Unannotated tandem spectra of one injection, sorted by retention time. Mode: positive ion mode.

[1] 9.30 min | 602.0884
99.080 40
117.091 35
186.126 47
226.952 93
233.176 31
267.175 32
362.935 33
447.292 41
599.392 68
599.739 100

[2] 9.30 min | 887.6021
99.082 8
117.090 11
226.949 10
244.169 13
389.260 8
505.332 8
679.467 9
864.606 10
865.111 8
887.602 100

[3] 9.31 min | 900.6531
226.952 46
447.291 29
505.339 30
621.421 35
679.459 28
795.557 31
853.591 30
872.591 27
873.084 22
900.647 100

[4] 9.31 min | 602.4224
186.126 32
226.950 53
247.830 58
273.193 33
389.253 39
438.290 51
447.293 35
599.404 98
599.734 100
600.061 43

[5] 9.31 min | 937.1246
226.953 15
430.914 3
901.598 6
902.129 9
902.496 4
902.627 100
903.135 75
903.631 40
904.130 15
904.615 3

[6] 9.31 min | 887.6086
117.091 10
158.964 9
175.136 9
226.953 9
244.166 7
563.374 9
836.586 8
864.602 8
865.102 10
887.605 100

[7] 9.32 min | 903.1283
226.951 1
563.378 1
737.502 1
872.583 1
873.079 1
900.149 4
900.648 3
901.155 3
901.618 8
903.128 100

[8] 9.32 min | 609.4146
99.081 1
248.161 1
267.182 1
271.152 1
286.860 1
313.199 1
389.253 1
447.293 1
563.377 1
609.415 100

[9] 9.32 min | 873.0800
87.045 6
226.951 3
820.560 3
849.572 10
850.081 10
850.585 4
870.102 7
870.597 8
871.104 7
873.081 100

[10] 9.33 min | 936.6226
226.953 12
362.927 7
901.608 6
902.122 11
902.627 100
903.125 88
903.629 54
904.127 20
904.632 8
936.625 8

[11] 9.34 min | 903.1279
226.950 1
563.376 1
621.420 1
872.573 1
873.081 1
900.148 4
900.649 4
901.153 2
901.616 7
903.128 100

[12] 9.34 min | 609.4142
247.831 1
248.166 1
267.179 1
380.250 1
389.254 1
409.272 1
438.287 1
447.292 1
505.341 1
609.414 100

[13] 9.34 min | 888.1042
117.091 14
175.134 7
226.953 12
563.382 9
621.419 9
679.460 8
795.545 7
864.608 9
886.598 15
888.106 100

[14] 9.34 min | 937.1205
226.951 13
362.924 5
430.911 4
902.121 5
902.628 100
903.125 92
903.627 56
904.129 22
904.634 4
937.114 5

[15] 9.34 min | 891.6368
226.952 9
244.165 8
273.187 14
563.374 9
737.505 11
865.099 9
887.602 66
888.110 100
888.604 58
889.105 17

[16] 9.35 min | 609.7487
117.091 1
186.123 1
244.170 1
247.830 1
267.177 1
273.186 1
438.289 1
447.295 1
505.331 1
609.750 100

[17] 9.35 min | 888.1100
117.091 11
186.124 15
226.950 13
244.164 12
505.341 11
679.470 10
864.591 9
865.096 10
886.596 13
888.102 100

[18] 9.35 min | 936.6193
226.953 11
430.919 4
901.622 5
902.112 6
902.628 100
903.129 87
903.632 52
904.131 19
904.626 5
932.143 4

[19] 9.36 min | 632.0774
158.966 9
226.951 40
362.931 7
608.740 11
609.416 96
609.748 100
610.086 44
610.415 19
610.748 7
629.093 11

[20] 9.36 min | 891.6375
117.090 8
175.133 9
215.145 11
244.167 13
273.190 10
302.208 10
887.602 66
888.104 100
888.607 53
889.107 23

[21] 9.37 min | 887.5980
175.131 8
389.255 7
621.420 12
679.455 12
737.495 7
795.538 6
864.599 8
865.101 7
885.624 7
887.604 100

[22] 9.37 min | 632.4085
90.977 14
158.963 26
226.953 40
362.923 8
609.414 94
609.748 100
610.083 57
610.420 14
610.747 10
629.439 10

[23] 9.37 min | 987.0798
226.951 11
268.960 5
676.753 3
902.101 5
902.629 79
903.125 100
903.625 47
904.124 15
905.632 3
984.089 5

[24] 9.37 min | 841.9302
158.964 8
226.952 30
430.912 12
566.887 8
820.564 11
821.046 9
821.547 7
840.254 19
840.311 8
841.920 100

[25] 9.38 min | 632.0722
158.962 18
226.951 38
609.416 100
609.748 90
610.083 49
610.419 34
610.751 11
628.763 23
629.098 29
629.428 16

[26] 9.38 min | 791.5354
216.919 7
226.950 18
284.812 6
764.865 20
769.046 9
787.530 6
788.545 8
789.046 9
789.545 12
791.532 100

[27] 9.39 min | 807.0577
158.967 31
200.950 11
226.955 40
472.900 10
782.846 8
783.528 13
803.615 9
805.385 8
805.534 29
807.057 100

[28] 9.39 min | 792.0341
226.952 12
320.861 7
362.928 8
488.877 6
768.513 8
769.030 7
788.028 6
789.043 7
789.544 15
792.034 100

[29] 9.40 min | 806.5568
175.129 6
226.953 61
336.964 6
362.929 9
430.916 15
802.593 8
802.874 6
803.227 10
804.588 7
806.556 100

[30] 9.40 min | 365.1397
90.976 17
118.084 1
158.966 7
184.886 2
226.952 9
227.031 1
228.952 1
243.095 1
363.248 3
365.136 100

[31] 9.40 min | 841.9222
87.045 5
158.963 5
226.952 25
336.922 6
783.199 8
807.086 5
820.553 7
839.598 5
840.265 12
841.917 100

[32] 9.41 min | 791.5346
226.949 18
362.923 6
488.869 6
764.855 6
768.543 5
769.033 8
788.542 9
789.055 7
789.555 21
791.535 100

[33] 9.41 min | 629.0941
158.964 15
226.949 16
267.180 5
410.268 5
609.414 36
609.745 30
610.089 13
625.900 5
626.414 7
629.097 100

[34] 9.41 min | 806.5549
158.966 9
226.953 34
294.937 6
362.924 8
430.912 11
566.890 6
782.859 11
803.596 6
804.577 8
806.555 100

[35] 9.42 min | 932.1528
226.953 29
430.912 9
901.602 9
902.108 10
902.622 56
903.125 39
903.628 25
904.126 10
930.637 26
932.147 100

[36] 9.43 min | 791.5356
90.977 6
216.922 4
226.951 19
294.951 4
769.023 7
787.562 5
788.032 4
789.054 11
789.573 9
791.534 100

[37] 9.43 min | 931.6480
117.093 4
158.965 6
226.953 20
901.603 5
902.107 7
902.636 17
903.127 18
903.626 9
929.674 6
931.651 100

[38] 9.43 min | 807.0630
158.964 9
184.890 7
226.952 21
362.932 8
783.202 9
783.545 6
803.188 7
804.584 11
805.541 11
807.062 100

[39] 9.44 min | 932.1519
226.952 10
901.592 7
902.104 5
902.620 15
903.124 9
903.632 7
929.172 8
929.671 6
930.643 27
932.149 100

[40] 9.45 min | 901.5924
226.949 7
362.927 3
430.914 4
878.591 4
879.098 6
898.944 4
899.129 8
899.296 3
899.616 8
901.606 100

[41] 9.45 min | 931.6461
216.921 1
226.953 2
901.596 6
902.102 4
902.620 6
903.121 5
929.175 4
929.611 2
929.664 3
931.645 100

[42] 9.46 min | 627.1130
81.031 48
90.975 25
117.092 26
158.966 29
186.123 36
226.951 100
305.874 25
389.251 32
467.315 24
625.395 26

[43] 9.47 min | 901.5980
226.952 4
430.913 2
842.258 2
878.594 7
879.101 6
879.606 2
899.123 11
899.619 8
899.953 2
901.600 100

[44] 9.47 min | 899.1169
87.044 21
226.951 48
362.922 15
841.579 24
849.571 24
878.600 100
879.098 68
879.605 31
880.119 15
899.121 44

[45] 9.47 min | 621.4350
216.923 23
267.176 35
409.263 26
467.313 24
618.417 28
618.748 68
619.083 58
619.366 100
619.427 82
619.755 27

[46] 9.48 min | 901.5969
87.045 3
226.952 4
850.084 2
878.593 9
879.099 7
879.593 4
899.122 9
899.280 2
899.622 12
901.599 100

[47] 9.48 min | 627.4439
81.030 94
90.976 62
186.125 47
226.949 100
233.171 48
313.198 50
389.259 60
447.292 50
487.320 46
621.414 83

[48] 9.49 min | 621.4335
81.032 17
117.091 14
389.254 15
447.291 17
603.409 14
618.749 100
619.078 85
619.364 71
619.414 63
619.758 14

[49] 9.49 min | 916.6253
226.952 18
273.187 7
331.216 6
362.926 8
679.459 7
893.620 12
894.110 13
894.623 7
914.135 12
916.619 100

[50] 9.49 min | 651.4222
226.951 14
337.105 75
338.107 15
628.085 12
628.760 100
629.098 96
629.434 41
629.764 31
648.439 19
649.436 15

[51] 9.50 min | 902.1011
87.045 2
226.951 4
878.606 7
879.099 6
879.600 4
898.941 2
899.124 7
899.624 10
900.124 5
902.102 100

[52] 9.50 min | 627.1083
117.091 75
158.961 68
186.125 79
226.952 84
247.832 88
267.177 70
305.871 81
505.334 88
563.379 78
621.427 100

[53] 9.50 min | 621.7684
226.954 25
247.829 25
331.208 25
389.251 25
409.267 21
447.292 20
618.742 100
619.080 95
619.368 91
619.413 81

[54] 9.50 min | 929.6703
226.953 36
447.298 26
505.330 22
563.377 28
621.411 32
679.462 34
737.512 25
795.541 26
901.602 53
929.669 100

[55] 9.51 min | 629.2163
81.047 1
117.113 1
215.186 1
226.995 1
389.325 1
447.376 1
563.489 1
621.542 1
627.563 1
629.217 100

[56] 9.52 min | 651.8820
337.170 38
338.177 9
628.212 7
628.537 7
628.883 84
629.216 100
629.551 72
629.885 37
630.218 8
649.567 10

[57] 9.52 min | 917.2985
117.113 10
226.995 15
447.375 7
563.486 8
893.790 6
894.305 7
914.326 8
914.820 10
915.795 15
917.298 100

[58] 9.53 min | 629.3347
81.062 1
227.037 1
247.924 1
325.344 1
380.391 1
438.455 1
447.461 1
621.665 1
627.687 1
629.334 100

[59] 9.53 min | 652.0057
227.033 6
337.234 32
338.236 10
628.324 5
629.001 100
629.334 86
629.669 58
629.999 23
648.337 5
648.695 7

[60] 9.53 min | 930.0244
227.037 26
505.522 31
563.595 21
621.657 26
679.717 23
737.780 22
795.848 18
901.947 15
902.444 15
930.024 100

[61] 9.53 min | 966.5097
217.006 6
227.039 27
567.098 4
930.988 8
931.915 6
932.001 100
932.503 97
933.004 49
933.496 20
934.025 6

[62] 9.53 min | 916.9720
117.135 11
175.200 7
227.037 10
302.325 8
679.716 7
737.783 12
795.859 6
893.957 9
894.454 13
916.971 100

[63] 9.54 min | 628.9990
186.194 1
227.037 1
267.278 1
389.394 1
409.424 1
447.461 1
467.489 1
621.658 1
627.348 1
628.999 100

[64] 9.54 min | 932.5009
227.036 1
505.522 1
679.719 1
737.781 1
902.446 1
929.526 3
930.017 3
930.521 1
930.986 6
932.500 100

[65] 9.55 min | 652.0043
227.038 5
337.230 35
338.231 9
628.333 7
628.999 96
629.335 100
629.668 62
630.003 28
648.356 4
648.675 9

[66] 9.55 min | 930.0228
117.135 26
227.038 39
447.462 21
505.520 21
621.654 31
679.720 35
737.785 19
738.788 17
902.433 19
930.022 100

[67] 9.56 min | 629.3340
175.198 1
186.195 1
227.037 1
247.923 1
447.461 1
505.526 1
621.657 1
627.343 1
627.679 1
629.334 100

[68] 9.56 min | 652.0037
337.232 41
338.237 10
628.325 5
628.999 79
629.335 100
629.670 63
630.005 30
630.338 5
630.355 6
648.690 8

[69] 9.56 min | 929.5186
227.038 27
447.461 28
505.527 45
563.597 45
621.657 41
679.719 52
680.725 30
737.779 33
795.849 45
929.517 100

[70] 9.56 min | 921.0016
117.134 23
227.039 17
389.405 16
447.463 13
679.718 13
737.784 13
916.966 100
917.470 89
917.972 71
918.475 21

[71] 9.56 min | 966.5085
159.024 4
227.037 14
337.235 6
363.069 4
931.492 5
931.997 100
932.506 91
933.005 46
933.514 21
934.009 11

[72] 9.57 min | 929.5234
227.036 12
447.465 10
505.528 15
621.656 11
737.781 13
795.844 9
853.905 8
911.977 10
912.981 9
929.520 100

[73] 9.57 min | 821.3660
159.025 11
227.040 22
244.032 6
685.687 5
797.846 6
817.882 6
818.411 6
818.887 17
819.383 6
821.374 100

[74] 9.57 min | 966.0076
227.037 11
337.234 5
930.984 5
931.998 89
932.500 100
932.885 3
933.001 54
933.502 16
934.016 9
961.507 4

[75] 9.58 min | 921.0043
117.135 19
227.039 27
244.259 19
273.291 19
679.718 22
916.977 80
917.471 100
917.972 81
918.478 35
918.976 21

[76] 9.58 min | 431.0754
91.011 48
159.024 28
161.084 3
227.037 100
228.044 4
363.057 8
365.273 5
428.479 3
429.448 20

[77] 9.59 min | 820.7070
158.992 4
226.995 16
515.982 4
797.706 7
798.200 4
816.710 3
817.061 4
818.237 4
818.730 7
820.711 100

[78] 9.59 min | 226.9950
90.994 100
158.995 34
226.994 4

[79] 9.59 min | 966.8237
226.995 14
930.793 11
931.301 8
931.826 90
932.323 100
932.826 46
933.321 23
933.822 8
934.325 5
966.835 5

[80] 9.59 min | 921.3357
117.113 32
175.165 40
226.996 31
389.332 30
505.434 26
563.485 26
622.546 31
916.790 35
917.303 100
917.800 85

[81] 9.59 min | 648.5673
184.921 5
337.168 49
338.172 8
628.882 100
629.215 88
629.553 55
629.883 10
646.552 14
647.048 5
648.572 28

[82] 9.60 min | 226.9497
90.977 100
144.102 4
158.964 34

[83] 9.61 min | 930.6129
226.950 7
563.373 7
621.419 4
679.463 4
737.500 5
907.615 5
908.122 8
928.143 5
928.647 8
930.622 100

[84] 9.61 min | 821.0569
158.968 6
216.923 14
226.952 18
353.234 6
629.096 6
797.549 16
817.603 7
818.084 15
819.087 7
821.057 100

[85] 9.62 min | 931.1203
87.043 6
226.951 8
878.597 4
907.615 12
908.124 12
908.619 5
928.159 4
928.641 8
929.159 17
931.124 100

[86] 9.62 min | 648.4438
158.967 9
226.953 9
337.105 38
628.078 8
628.762 69
629.099 51
629.428 29
629.764 8
646.922 10
648.441 100

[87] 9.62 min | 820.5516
158.964 6
216.926 7
226.951 19
786.018 8
798.051 9
798.554 7
799.035 4
818.068 11
818.578 16
820.549 100

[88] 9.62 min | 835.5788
117.092 6
158.962 15
226.950 52
331.224 6
362.923 15
364.256 6
430.916 16
447.299 6
498.905 7
835.575 100

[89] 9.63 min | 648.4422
226.953 5
337.104 30
338.103 7
628.406 5
628.760 26
629.095 23
629.427 7
629.766 6
646.753 4
648.443 100

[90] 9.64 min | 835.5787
158.963 13
226.953 53
362.929 17
430.907 18
496.330 11
525.345 11
702.875 13
784.218 13
833.117 11
835.576 100

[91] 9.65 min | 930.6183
87.045 2
158.969 2
226.954 3
907.616 7
908.123 9
908.620 2
909.128 2
928.140 6
928.644 5
930.619 100

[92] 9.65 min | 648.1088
337.101 11
338.110 2
621.433 2
628.416 5
628.757 9
629.034 2
629.094 9
629.422 5
646.435 4
648.107 100

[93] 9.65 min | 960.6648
226.947 7
930.620 17
931.123 13
931.640 19
932.147 14
932.645 12
933.152 4
958.193 6
958.682 6
960.669 100

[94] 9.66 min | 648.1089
247.827 2
267.181 2
305.865 2
337.102 11
628.411 3
628.755 5
629.095 4
629.428 4
646.446 3
648.107 100

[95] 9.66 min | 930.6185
87.045 3
226.950 3
885.116 2
907.620 12
908.118 7
908.620 4
928.139 5
928.644 9
929.089 2
930.623 100

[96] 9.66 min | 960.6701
226.950 6
352.803 2
908.137 2
930.617 13
931.121 9
931.640 14
932.141 5
932.650 5
958.183 3
960.668 100

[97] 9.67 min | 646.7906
87.043 29
158.964 36
226.954 41
247.835 58
337.107 100
445.278 35
447.297 64
628.092 34
628.411 40
628.756 73

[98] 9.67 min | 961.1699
226.950 4
930.616 7
931.120 5
931.638 6
932.152 3
957.677 3
958.189 4
958.686 3
959.659 20
961.168 100

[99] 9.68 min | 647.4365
117.090 5
158.963 5
226.951 8
247.829 13
337.104 28
409.269 5
628.080 5
628.772 10
629.104 6
647.436 100

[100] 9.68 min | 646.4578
81.032 42
99.079 53
175.132 56
206.139 56
267.178 54
337.103 100
380.249 42
387.239 40
438.286 45
646.462 40

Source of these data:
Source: Homo sapiens
Mass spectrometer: maXis
Preparation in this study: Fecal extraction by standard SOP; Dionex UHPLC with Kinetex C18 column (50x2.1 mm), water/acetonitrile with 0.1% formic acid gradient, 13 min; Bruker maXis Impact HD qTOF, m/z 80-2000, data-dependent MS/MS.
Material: feces
Title: Danone fermentation study
